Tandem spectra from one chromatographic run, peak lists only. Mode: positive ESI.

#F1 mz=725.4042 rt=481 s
#;Mass;Abundance %
1;164.9291;13
2;184.0729;100
3;184.1026;15
4;267.0999;11
5;292.8495;11
6;308.7583;13
7;403.3606;12
8;410.3409;11
9;451.2987;11
10;545.3715;11
11;580.5412;12
12;659.2871;19
13;692.4936;16
14;693.4990;11

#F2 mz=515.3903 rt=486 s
#;Mass;Abundance %
1;97.1018;16
2;102.0622;13
3;121.8815;19
4;122.0966;15
5;164.9264;14
6;178.1147;16
7;223.2194;20
8;239.2276;17
9;246.1140;13
10;299.3067;14
11;315.2570;18
12;404.2230;16
13;484.3727;13
14;515.3904;100

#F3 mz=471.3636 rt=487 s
#;Mass;Abundance %
1;95.0829;12
2;100.0678;13
3;104.1063;11
4;105.0699;12
5;140.0736;11
6;146.0143;12
7;251.1313;13
8;258.2688;11
9;269.0746;12
10;301.2142;11
11;414.3679;12
12;425.3156;13
13;453.3376;11
14;471.3634;100

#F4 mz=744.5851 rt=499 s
#;Mass;Abundance %
1;125.0021;7
2;126.0526;4
3;184.0719;100
4;185.0718;10
5;186.0818;7
6;250.1721;5
7;265.2565;5
8;341.3137;4
9;362.3033;5
10;383.2932;4
11;589.4999;4
12;600.5451;6
13;605.5472;23
14;606.5550;6

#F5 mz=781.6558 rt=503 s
#;Mass;Abundance %
1;143.1447;3
2;146.9816;4
3;184.0735;36
4;282.2600;4
5;307.3149;3
6;381.3000;10
7;422.3252;4
8;423.3435;100
9;424.3502;40
10;425.3544;4
11;426.3569;4
12;427.3200;5
13;594.3165;4
14;642.6588;3

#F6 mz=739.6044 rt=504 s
#;Mass;Abundance %
1;184.0732;33
2;185.0715;10
3;186.0747;7
4;266.9148;5
5;378.3023;5
6;381.2982;100
7;381.3759;6
8;382.2999;19
9;383.2903;6
10;599.4888;6
11;601.5213;7
12;682.4755;8
13;683.4943;6
14;736.5859;5

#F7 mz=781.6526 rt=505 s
#;Mass;Abundance %
1;125.0021;12
2;142.9518;14
3;146.9814;24
4;173.0291;12
5;184.0712;100
6;185.0757;13
7;322.1772;12
8;389.3086;18
9;423.3438;36
10;424.3442;12
11;425.3458;12
12;524.3761;11
13;599.1559;12
14;632.5934;12

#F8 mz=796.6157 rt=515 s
#;Mass;Abundance %
1;144.1420;10
2;164.9949;9
3;184.0723;100
4;185.0680;10
5;261.1838;8
6;264.2677;21
7;510.5395;10
8;590.6161;9
9;602.5724;13
10;620.5918;12
11;682.4978;10
12;736.4931;8
13;775.5681;9
14;796.6247;13

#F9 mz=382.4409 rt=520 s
#;Mass;Abundance %
1;95.0873;86
2;104.9951;71
3;109.1040;60
4;115.0728;82
5;138.1379;58
6;145.0032;68
7;145.1061;86
8;158.1997;100
9;159.1254;72
10;187.2357;64
11;207.1735;82
12;221.1195;81
13;270.3132;87
14;380.6555;59

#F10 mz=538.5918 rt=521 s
#;Mass;Abundance %
1;140.0707;7
2;184.0747;9
3;187.1510;8
4;199.2258;9
5;239.1513;11
6;254.2923;7
7;282.3170;11
8;283.2891;7
9;283.3126;11
10;311.2472;7
11;333.3220;7
12;397.3635;11
13;502.1244;8
14;538.5922;100

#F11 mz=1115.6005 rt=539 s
#;Mass;Abundance %
1;473.3162;12
2;474.3224;23
3;493.3572;6
4;494.5672;52
5;494.6549;11
6;495.3002;100
7;495.3737;7
8;495.5701;16
9;496.3044;37
10;497.3182;7
11;499.4810;11
12;623.3181;7
13;643.2996;23
14;644.3014;7

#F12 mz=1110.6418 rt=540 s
#;Mass;Abundance %
1;148.0851;15
2;465.3709;14
3;473.3130;100
4;474.3179;37
5;487.3893;14
6;491.3905;18
7;494.5700;26
8;495.3027;29
9;495.5642;15
10;621.3071;33
11;622.3163;14
12;643.2826;17
13;783.6021;19
14;824.5982;14

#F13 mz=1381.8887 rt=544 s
#;Mass;Abundance %
1;184.0739;15
2;520.3881;18
3;610.2787;11
4;756.5569;26
5;757.5411;11
6;759.4717;12
7;760.5760;100
8;761.4376;14
9;761.5777;52
10;762.5986;15
11;801.6237;11
12;816.7172;10
13;831.2819;11
14;1326.6204;10

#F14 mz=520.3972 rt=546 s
#;Mass;Abundance %
1;80.9984;8
2;184.0735;7
3;233.1488;7
4;254.2464;100
5;254.7328;8
6;255.2460;16
7;256.2601;12
8;267.1534;10
9;335.3133;6
10;347.1806;7
11;392.7878;6
12;453.3195;8
13;482.2713;12
14;520.3992;49

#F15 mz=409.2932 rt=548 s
#;Mass;Abundance %
1;125.0107;41
2;158.1534;40
3;165.0868;39
4;174.1365;37
5;184.0723;100
6;186.2206;34
7;208.1281;37
8;222.1632;54
9;237.1505;36
10;243.2873;36
11;249.2201;35
12;251.1738;44
13;264.2635;63
14;394.3288;55

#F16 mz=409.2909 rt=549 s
#;Mass;Abundance %
1;123.0381;59
2;124.9973;64
3;138.0625;97
4;147.1261;63
5;153.0506;84
6;163.1466;66
7;181.0872;69
8;184.0768;63
9;189.1625;68
10;214.2501;100
11;242.2867;61
12;251.1573;77
13;252.1617;62
14;264.2666;69

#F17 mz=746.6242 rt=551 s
#;Mass;Abundance %
1;181.0778;6
2;184.0724;100
3;207.1343;6
4;222.1585;11
5;237.1456;11
6;251.1605;27
7;265.2441;10
8;267.1570;5
9;360.3220;7
10;366.3596;5
11;407.2785;5
12;409.2879;9
13;605.5396;15
14;606.5544;9

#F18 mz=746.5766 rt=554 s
#;Mass;Abundance %
1;45.9010;7
2;95.1065;8
3;125.0041;6
4;153.0511;9
5;184.0728;100
6;185.0758;8
7;267.2819;7
8;336.2348;6
9;604.5264;7
10;605.5510;22
11;605.6788;6
12;606.5392;11
13;607.5638;7
14;609.5435;6

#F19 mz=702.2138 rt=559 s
#;Mass;Abundance %
1;184.0746;33
2;223.0610;36
3;224.0671;34
4;264.2689;26
5;281.0558;23
6;297.0844;31
7;299.0617;64
8;355.0698;100
9;356.0688;58
10;357.0633;47
11;359.0314;47
12;360.0266;36
13;371.1003;50
14;429.0893;45

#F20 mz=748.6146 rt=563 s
#;Mass;Abundance %
1;124.9974;13
2;184.0712;100
3;185.0759;15
4;186.0745;5
5;291.2379;5
6;325.1436;5
7;367.3373;5
8;410.4666;10
9;411.4661;7
10;605.5443;16
11;606.5478;13
12;607.5590;7
13;648.6033;5
14;665.9448;5

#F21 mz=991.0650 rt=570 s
#;Mass;Abundance %
1;165.1096;9
2;234.1290;8
3;281.2303;9
4;282.3180;9
5;480.5114;12
6;508.5735;17
7;508.5854;11
8;509.5792;13
9;510.5591;100
10;511.5620;37
11;512.5657;15
12;512.6251;8
13;657.5847;8
14;782.5968;8

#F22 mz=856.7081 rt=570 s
#;Mass;Abundance %
1;76.9655;14
2;142.1205;29
3;184.0701;100
4;185.0770;22
5;264.2690;33
6;282.2712;27
7;379.2455;18
8;404.3414;17
9;435.3570;16
10;480.5120;18
11;502.4992;20
12;520.5140;30
13;853.6973;14
14;854.6657;15

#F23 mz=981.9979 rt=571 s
#;Mass;Abundance %
1;201.1257;6
2;363.2799;7
3;381.9026;7
4;407.2986;6
5;452.9195;6
6;488.7027;6
7;502.4948;100
8;502.5683;10
9;503.3994;9
10;503.4984;35
11;504.5033;13
12;520.5131;6
13;524.0745;6
14;574.4719;6

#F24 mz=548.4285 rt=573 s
#;Mass;Abundance %
1;155.1111;17
2;166.0950;12
3;241.3011;12
4;253.1328;11
5;267.1548;15
6;270.3133;11
7;282.2793;100
8;298.3513;11
9;329.2365;11
10;349.1235;11
11;395.3639;10
12;417.3724;10
13;533.5428;12
14;548.4286;54

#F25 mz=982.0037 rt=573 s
#;Mass;Abundance %
1;371.1009;7
2;496.3723;7
3;502.4944;100
4;503.2473;7
5;503.4163;8
6;503.4988;41
7;504.4995;17
8;505.4918;7
9;510.5574;11
10;521.5130;7
11;655.3409;7
12;782.5685;9
13;782.6829;8
14;840.5422;7

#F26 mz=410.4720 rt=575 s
#;Mass;Abundance %
1;91.0605;8
2;95.0892;8
3;124.0861;9
4;137.1304;8
5;141.0972;9
6;158.1500;8
7;177.0953;7
8;185.0793;7
9;214.2598;13
10;242.2847;10
11;299.2456;9
12;349.3178;8
13;396.4053;9
14;410.4713;100

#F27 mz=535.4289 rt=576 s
#;Mass;Abundance %
1;150.1365;19
2;163.1229;22
3;183.1750;18
4;264.2753;23
5;282.2777;49
6;282.3156;100
7;286.3124;45
8;363.3769;18
9;399.0850;21
10;475.4145;30
11;477.4213;23
12;519.7139;21
13;520.5765;46
14;533.3987;21

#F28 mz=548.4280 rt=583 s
#;Mass;Abundance %
1;108.9980;10
2;175.0827;8
3;189.1059;9
4;247.8015;8
5;267.1566;15
6;280.1131;8
7;282.2786;100
8;283.2805;32
9;284.2846;14
10;291.1754;9
11;300.3091;8
12;336.3702;8
13;341.2988;8
14;548.4314;91

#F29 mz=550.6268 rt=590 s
#;Mass;Abundance %
1;124.0392;14
2;145.1077;16
3;209.1110;21
4;270.9755;16
5;282.3159;37
6;293.1786;13
7;322.2011;15
8;331.1502;14
9;423.2806;15
10;487.4079;14
11;547.8420;14
12;548.5190;14
13;548.6126;13
14;550.6220;100

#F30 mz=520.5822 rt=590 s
#;Mass;Abundance %
1;135.1237;18
2;141.0728;17
3;148.0388;21
4;254.2871;28
5;282.3117;26
6;477.4005;15
7;480.5063;18
8;481.2486;16
9;481.5170;24
10;501.5297;18
11;501.8191;16
12;502.5197;14
13;518.5707;16
14;520.5784;100

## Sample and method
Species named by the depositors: Pseudomonas aeruginosa group
Instrument: maXis
Sample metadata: health: cystic fibrosis; material: sputum culture in artificial CF medium; setting: pH 7
Project: WinCF pH Experiments
Accession: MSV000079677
